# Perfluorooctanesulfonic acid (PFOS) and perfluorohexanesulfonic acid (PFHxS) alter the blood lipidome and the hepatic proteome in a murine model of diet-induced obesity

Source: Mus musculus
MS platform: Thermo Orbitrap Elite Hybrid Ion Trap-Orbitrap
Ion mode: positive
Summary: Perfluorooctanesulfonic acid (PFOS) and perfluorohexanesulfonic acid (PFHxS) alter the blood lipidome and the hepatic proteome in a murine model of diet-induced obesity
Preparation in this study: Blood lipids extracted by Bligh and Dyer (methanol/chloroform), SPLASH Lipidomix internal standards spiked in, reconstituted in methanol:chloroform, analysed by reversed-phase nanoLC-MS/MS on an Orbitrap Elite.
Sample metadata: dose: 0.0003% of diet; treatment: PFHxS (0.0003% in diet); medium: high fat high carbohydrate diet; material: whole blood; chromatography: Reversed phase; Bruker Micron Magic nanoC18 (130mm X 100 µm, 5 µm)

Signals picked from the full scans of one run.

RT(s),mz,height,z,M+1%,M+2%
3038,543.117,1.5e4,-,-,-
3038,533.414,1.2e4,-,-,-
3038,525.180,1.0e4,-,-,-
3038,555.190,1.0e4,-,-,-
3042,859.202,1.7e4,-,-,-
3042,390.111,1.6e4,-,-,-
3042,767.156,1.4e4,-,-,-
3042,567.069,1.2e4,-,-,-
3042,391.109,1.2e4,-,-,-
3042,803.241,1.2e4,-,-,-
3042,623.614,1.1e4,-,-,-
3042,698.059,7.4e3,-,-,-
3045,817.256,1.8e4,1,76,62
3045,768.156,1.7e4,-,-,-
3045,634.110,1.5e4,-,-,-
3045,836.197,1.2e4,-,-,-
3045,833.294,8.9e3,-,-,-
3045,491.089,8.5e3,-,-,-
3045,524.132,7.8e3,-,-,-
3045,587.548,7.4e3,-,-,-
3049,860.324,1.6e4,1,81,62
3049,550.628,9.2e3,-,-,-
3049,504.596,9.2e3,-,-,-
3049,648.165,8.1e3,-,-,-
3053,809.586,1.8e4,-,-,-
3053,734.568,1.7e4,-,-,-
3053,804.261,1.6e4,1,74,54
3053,570.547,1.3e4,-,-,-
3053,597.412,1.1e4,-,-,-
3061,569.205,6.1e3,-,-,-
3065,917.161,1.5e4,1,65,54
3065,828.549,1.3e4,1,65,-
3065,707.540,1.1e4,-,-,-
3065,772.621,9.3e3,-,-,-
3065,854.245,8.7e3,-,-,-
3065,798.562,8.3e3,-,-,-
3065,796.545,8.3e3,-,-,-
3065,744.589,7.9e3,-,-,-
3065,772.585,6.6e3,-,-,-
3069,706.536,1.3e4,-,-,-
